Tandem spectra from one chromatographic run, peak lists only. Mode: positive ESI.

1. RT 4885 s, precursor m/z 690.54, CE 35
- 321.212 24
- 324.850 14
- 420.427 14
- 446.011 7
- 503.284 36
- 520.828 61
- 531.219 9
- 533.252 7
- 566.525 9
- 606.453 6
- 636.567 52
- 654.895 100
- 662.286 8
- 672.367 83
- 687.779 10

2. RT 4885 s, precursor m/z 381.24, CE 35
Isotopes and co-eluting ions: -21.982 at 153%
- 339.986 4
- 363.271 100

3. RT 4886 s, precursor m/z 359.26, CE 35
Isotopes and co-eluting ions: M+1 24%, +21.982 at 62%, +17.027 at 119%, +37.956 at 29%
- 314.342 9
- 341.329 100

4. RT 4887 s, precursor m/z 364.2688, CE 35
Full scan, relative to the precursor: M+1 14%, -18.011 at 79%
- 118.895 5
- 125.135 6
- 131.094 5
- 134.977 11
- 155.197 6
- 177.054 5
- 274.255 7
- 277.251 10
- 297.279 5
- 298.882 8
- 305.222 58
- 314.949 7
- 320.396 17
- 328.952 8
- 333.392 5
- 336.400 38
- 345.120 10
- 346.207 52
- 347.260 100

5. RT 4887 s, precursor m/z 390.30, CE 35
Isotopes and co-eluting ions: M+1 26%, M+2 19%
- 341.245 100
- 358.788 8

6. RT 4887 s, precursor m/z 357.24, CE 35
- 247.253 5
- 315.920 8
- 339.300 100

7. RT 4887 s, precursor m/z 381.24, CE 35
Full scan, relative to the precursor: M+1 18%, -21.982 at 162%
- 307.098 12
- 345.379 7
- 360.313 5
- 363.246 100
- 371.844 5

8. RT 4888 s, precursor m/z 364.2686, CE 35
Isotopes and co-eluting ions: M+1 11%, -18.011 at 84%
- 124.990 4
- 132.074 7
- 137.001 7
- 153.145 5
- 154.849 4
- 161.182 8
- 177.863 4
- 179.154 7
- 193.159 5
- 195.094 14
- 203.130 12
- 224.810 13
- 237.174 16
- 251.056 6
- 265.013 5
- 277.232 8
- 280.286 4
- 305.273 40
- 315.229 8
- 320.163 7
- 323.098 8
- 328.137 14
- 329.267 4
- 346.137 42
- 347.152 100

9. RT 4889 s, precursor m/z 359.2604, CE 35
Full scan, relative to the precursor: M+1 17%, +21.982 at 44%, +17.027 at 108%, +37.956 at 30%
- 251.254 17
- 265.137 10
- 341.353 100

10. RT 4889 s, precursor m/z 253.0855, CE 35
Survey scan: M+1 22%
- 91.056 6
- 96.997 13
- 99.107 6
- 111.123 7
- 122.121 14
- 125.070 6
- 126.029 5
- 128.034 7
- 129.144 11
- 135.046 9
- 136.919 13
- 148.948 6
- 151.016 95
- 169.023 6
- 185.121 9
- 189.000 15
- 194.969 5
- 197.029 5
- 199.141 9
- 206.183 6
- 209.074 5
- 210.144 8
- 212.204 11
- 217.170 33
- 225.202 84
- 231.959 20
- 235.249 100
- 236.133 8
- 238.210 25
- 241.211 12

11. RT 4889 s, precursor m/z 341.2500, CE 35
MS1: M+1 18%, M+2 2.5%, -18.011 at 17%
- 307.287 6
- 325.239 100

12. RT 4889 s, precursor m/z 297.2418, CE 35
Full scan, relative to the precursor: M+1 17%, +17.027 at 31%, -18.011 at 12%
- 178.841 6
- 219.172 4
- 239.265 9
- 261.311 6
- 279.172 100

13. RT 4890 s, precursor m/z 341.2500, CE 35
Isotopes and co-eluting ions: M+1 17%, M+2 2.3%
- 323.242 100

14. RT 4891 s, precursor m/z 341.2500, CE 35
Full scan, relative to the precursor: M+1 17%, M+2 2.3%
- 307.350 8
- 325.221 100

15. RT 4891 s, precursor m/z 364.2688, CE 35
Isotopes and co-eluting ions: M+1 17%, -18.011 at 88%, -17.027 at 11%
- 104.896 4
- 113.001 9
- 119.141 8
- 120.860 21
- 127.114 13
- 136.870 24
- 149.118 9
- 172.960 7
- 177.131 22
- 191.235 15
- 191.865 13
- 201.101 34
- 202.911 40
- 217.137 20
- 219.181 5
- 225.035 14
- 235.144 6
- 237.271 35
- 259.241 17
- 261.269 11
- 267.331 10
- 275.077 30
- 276.202 16
- 277.320 19
- 296.827 24
- 305.212 87
- 314.918 6
- 319.203 10
- 322.747 7
- 326.402 12
- 329.360 7
- 346.032 100
- 347.099 85
- 354.959 12

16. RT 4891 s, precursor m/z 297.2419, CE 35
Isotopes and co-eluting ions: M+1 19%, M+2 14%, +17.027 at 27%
- 122.962 5
- 197.013 13
- 239.156 10
- 253.227 7
- 261.293 7
- 279.231 100

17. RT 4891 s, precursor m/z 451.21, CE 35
- 174.945 9
- 178.876 14
- 193.120 6
- 199.010 6
- 212.237 4
- 215.263 5
- 217.015 7
- 223.094 6
- 226.237 7
- 236.271 5
- 278.965 6
- 290.124 6
- 292.135 7
- 293.202 10
- 305.145 6
- 310.240 4
- 333.244 5
- 339.252 4
- 340.358 5
- 349.375 10
- 361.203 8
- 375.381 22
- 384.409 6
- 392.010 6
- 395.461 5
- 397.228 11
- 401.122 7
- 404.927 17
- 413.148 9
- 415.150 29
- 416.267 33
- 432.320 8
- 433.292 100
- 434.289 4
- 446.053 9

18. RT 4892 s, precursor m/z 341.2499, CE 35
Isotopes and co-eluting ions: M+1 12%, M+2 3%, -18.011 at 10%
- 247.250 5
- 323.272 100

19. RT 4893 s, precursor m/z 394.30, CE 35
- 150.038 9
- 203.915 6
- 227.043 15
- 236.826 6
- 243.253 7
- 256.216 18
- 269.225 9
- 300.917 9
- 323.116 12
- 327.359 14
- 337.815 11
- 345.303 10
- 352.124 21
- 353.179 9
- 363.415 18
- 366.205 39
- 367.673 21
- 376.206 58
- 377.043 100

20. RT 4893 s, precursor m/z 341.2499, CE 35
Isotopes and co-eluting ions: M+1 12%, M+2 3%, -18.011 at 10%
- 307.204 6
- 325.230 100

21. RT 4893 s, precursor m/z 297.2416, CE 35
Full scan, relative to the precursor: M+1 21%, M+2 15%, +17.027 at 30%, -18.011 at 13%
- 197.018 4
- 239.212 13
- 261.231 7
- 279.248 100

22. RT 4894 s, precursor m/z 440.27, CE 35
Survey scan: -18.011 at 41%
- 155.911 12
- 192.942 7
- 267.261 12
- 269.121 5
- 281.876 42
- 286.838 23
- 295.211 13
- 310.029 11
- 324.121 6
- 329.198 4
- 332.998 9
- 340.151 7
- 346.128 13
- 346.804 12
- 353.198 21
- 357.443 6
- 366.286 14
- 381.312 11
- 383.764 16
- 391.411 8
- 399.254 16
- 404.160 15
- 405.155 7
- 413.160 12
- 421.381 47
- 422.196 100
- 423.276 69

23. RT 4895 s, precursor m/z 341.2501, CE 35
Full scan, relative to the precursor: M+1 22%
- 247.205 4
- 323.343 100

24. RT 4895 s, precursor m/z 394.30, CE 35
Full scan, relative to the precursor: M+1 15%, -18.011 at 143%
- 121.067 13
- 155.105 4
- 166.128 6
- 173.024 20
- 202.822 12
- 228.965 13
- 243.260 4
- 266.737 4
- 295.007 26
- 320.115 6
- 334.723 12
- 345.222 9
- 348.143 13
- 363.219 16
- 376.289 100
- 377.305 75

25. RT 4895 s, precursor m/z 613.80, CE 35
- 199.069 6
- 242.999 29
- 262.994 6
- 339.192 4
- 346.371 6
- 362.057 19
- 381.301 19
- 383.391 8
- 393.404 26
- 444.380 13
- 453.284 8
- 461.411 8
- 490.350 17
- 493.066 5
- 533.281 9
- 553.491 10
- 556.937 6
- 558.766 6
- 566.785 16
- 568.919 5
- 577.881 24
- 578.864 7
- 585.960 9
- 596.037 100

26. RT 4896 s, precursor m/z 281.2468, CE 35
- 149.164 5
- 169.042 4
- 177.034 4
- 224.952 5
- 247.205 15
- 263.100 5
- 265.147 100
- 273.824 8

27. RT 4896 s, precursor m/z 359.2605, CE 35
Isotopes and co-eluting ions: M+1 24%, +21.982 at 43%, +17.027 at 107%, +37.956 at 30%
- 137.074 4
- 167.104 11
- 169.031 5
- 177.090 11
- 179.228 5
- 191.106 5
- 195.101 6
- 197.097 4
- 211.072 7
- 217.130 6
- 227.047 5
- 233.201 6
- 235.161 6
- 251.184 9
- 252.229 13
- 253.005 9
- 265.181 8
- 266.284 9
- 269.172 4
- 275.316 11
- 289.286 7
- 306.992 10
- 310.662 12
- 311.325 7
- 324.978 11
- 329.258 9
- 342.312 100
- 343.046 22

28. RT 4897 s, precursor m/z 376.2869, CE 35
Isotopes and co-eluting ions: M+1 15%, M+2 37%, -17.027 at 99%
- 151.088 8
- 154.957 6
- 180.906 5
- 185.124 5
- 191.204 5
- 211.017 5
- 213.273 8
- 230.278 5
- 234.226 9
- 238.192 6
- 255.145 6
- 267.174 8
- 280.332 5
- 300.174 5
- 309.254 6
- 316.088 5
- 327.098 45
- 328.146 9
- 330.245 5
- 332.151 6
- 335.220 6
- 340.159 9
- 341.148 100
- 345.028 12
- 353.218 7
- 358.242 25
- 359.174 83

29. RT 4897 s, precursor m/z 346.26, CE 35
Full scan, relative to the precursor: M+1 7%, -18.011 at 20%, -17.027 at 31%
- 120.950 7
- 122.887 9
- 150.981 6
- 155.008 27
- 169.127 17
- 183.146 10
- 191.063 4
- 213.183 10
- 216.157 6
- 217.232 10
- 225.245 12
- 233.104 7
- 239.099 15
- 253.248 42
- 255.312 11
- 257.193 8
- 275.141 32
- 284.175 13
- 315.308 29
- 328.338 100
- 329.131 40

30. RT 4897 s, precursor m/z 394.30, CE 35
- 114.043 17
- 118.973 18
- 197.122 6
- 200.831 7
- 230.962 18
- 258.998 10
- 267.150 16
- 269.264 24
- 274.170 11
- 281.318 5
- 327.214 8
- 341.334 41
- 345.362 20
- 348.222 12
- 349.372 7
- 352.915 21
- 358.210 10
- 359.206 14
- 376.228 100
- 377.355 39
- 379.275 38
- 381.686 22
- 385.283 15

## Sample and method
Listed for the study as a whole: food metagenome, blank sample
MS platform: LTQ-FT (Thermo Fisher Scientific)
Sample: organism: food metagenome; food: Yogurt
Data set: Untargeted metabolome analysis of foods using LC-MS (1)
